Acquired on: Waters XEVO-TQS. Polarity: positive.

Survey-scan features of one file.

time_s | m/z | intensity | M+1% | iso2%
420 | 174.291 | 7.5e7 | - | -
420 | 173.787 | 7.3e7 | - | -
420 | 173.850 | 7.2e7 | - | -
420 | 173.724 | 7.0e7 | - | -
420 | 174.354 | 6.5e7 | - | -
420 | 173.661 | 6.0e7 | - | -
420 | 282.642 | 5.9e7 | - | -
420 | 280.499 | 5.9e7 | - | -
420 | 173.598 | 5.7e7 | - | -
424 | 132.436 | 1.3e8 | - | -
424 | 131.553 | 1.3e8 | - | -
426 | 132.499 | 1.3e8 | - | -
428 | 133.003 | 1.3e8 | - | -
428 | 133.066 | 1.3e8 | - | -
428 | 133.129 | 1.3e8 | - | -
428 | 132.940 | 1.3e8 | - | -
428 | 133.192 | 1.3e8 | - | -
428 | 133.255 | 1.3e8 | - | -
428 | 132.877 | 1.3e8 | - | -
428 | 132.814 | 1.3e8 | - | -
428 | 133.318 | 1.3e8 | - | -
428 | 132.751 | 1.3e8 | - | -
428 | 132.688 | 1.2e8 | - | -
428 | 132.625 | 1.1e8 | - | -
428 | 133.381 | 1.1e8 | - | -
428 | 133.444 | 7.3e7 | - | -
428 | 90.074 | 6.0e7 | - | -
428 | 89.885 | 5.7e7 | - | -
428 | 90.011 | 5.6e7 | - | -
428 | 90.200 | 5.6e7 | - | -
428 | 89.948 | 5.5e7 | - | -
430 | 132.562 | 1.3e8 | - | -
430 | 131.490 | 1.1e8 | - | -
432 | 281.381 | 1.3e8 | - | -
432 | 280.688 | 1.3e8 | - | -
432 | 280.751 | 1.3e8 | - | -
432 | 281.066 | 1.3e8 | - | -
432 | 280.877 | 1.3e8 | - | -
432 | 280.814 | 1.3e8 | - | -
434 | 281.507 | 1.3e8 | - | -
434 | 281.444 | 1.3e8 | - | -
434 | 280.625 | 1.3e8 | - | -
440 | 332.560 | 1.3e8 | - | -
440 | 332.497 | 1.3e8 | - | -
440 | 332.182 | 1.3e8 | - | -
440 | 332.056 | 1.3e8 | - | -
440 | 332.371 | 1.3e8 | - | -
440 | 332.434 | 1.3e8 | - | -
440 | 332.119 | 1.3e8 | - | -
440 | 332.308 | 1.3e8 | - | -
440 | 332.245 | 1.3e8 | - | -
442 | 332.623 | 1.3e8 | - | -
442 | 331.930 | 1.3e8 | - | -
442 | 331.993 | 1.3e8 | - | -
448 | 131.553 | 1.3e8 | - | -
448 | 281.192 | 1.3e8 | - | -
448 | 281.129 | 1.3e8 | - | -
448 | 281.066 | 1.3e8 | - | -
450 | 411.845 | 1.3e8 | - | -
450 | 411.908 | 1.3e8 | - | -
450 | 411.971 | 1.3e8 | - | -
450 | 412.034 | 1.3e8 | - | -
450 | 412.097 | 1.3e8 | - | -
450 | 412.161 | 1.3e8 | - | -
450 | 411.782 | 1.3e8 | - | -
450 | 412.224 | 1.3e8 | - | -
450 | 412.350 | 1.3e8 | - | -
450 | 412.287 | 1.3e8 | - | -
450 | 281.381 | 1.3e8 | - | -
450 | 281.318 | 1.3e8 | - | -
450 | 281.255 | 1.3e8 | - | -
450 | 280.940 | 1.3e8 | - | -
450 | 280.877 | 1.3e8 | - | -
450 | 280.814 | 1.3e8 | - | -
450 | 281.003 | 1.3e8 | - | -
450 | 247.030 | 7.9e7 | 28 | -
450 | 247.282 | 7.4e7 | - | -
450 | 246.652 | 5.9e7 | - | -
452 | 412.413 | 1.3e8 | - | -
452 | 411.719 | 1.3e8 | - | -
452 | 280.751 | 1.3e8 | - | -
452 | 413.358 | 1.3e8 | 32 | -
452 | 413.169 | 1.3e8 | 42 | -
452 | 412.854 | 1.3e8 | - | -
452 | 412.791 | 1.3e8 | - | -
452 | 412.917 | 1.3e8 | - | -
452 | 413.043 | 1.3e8 | 69 | -
452 | 247.156 | 7.6e7 | - | -
452 | 246.841 | 7.5e7 | - | -
452 | 246.967 | 7.5e7 | 51 | -
452 | 246.904 | 7.4e7 | - | -
452 | 247.219 | 7.3e7 | - | -
452 | 247.093 | 7.3e7 | - | -
452 | 394.262 | 6.8e7 | 46 | -
452 | 394.199 | 6.7e7 | 46 | -
452 | 394.136 | 6.7e7 | 55 | -
452 | 246.778 | 6.7e7 | - | -
452 | 393.884 | 6.5e7 | - | -
452 | 246.715 | 6.5e7 | - | -
452 | 247.345 | 6.1e7 | - | -
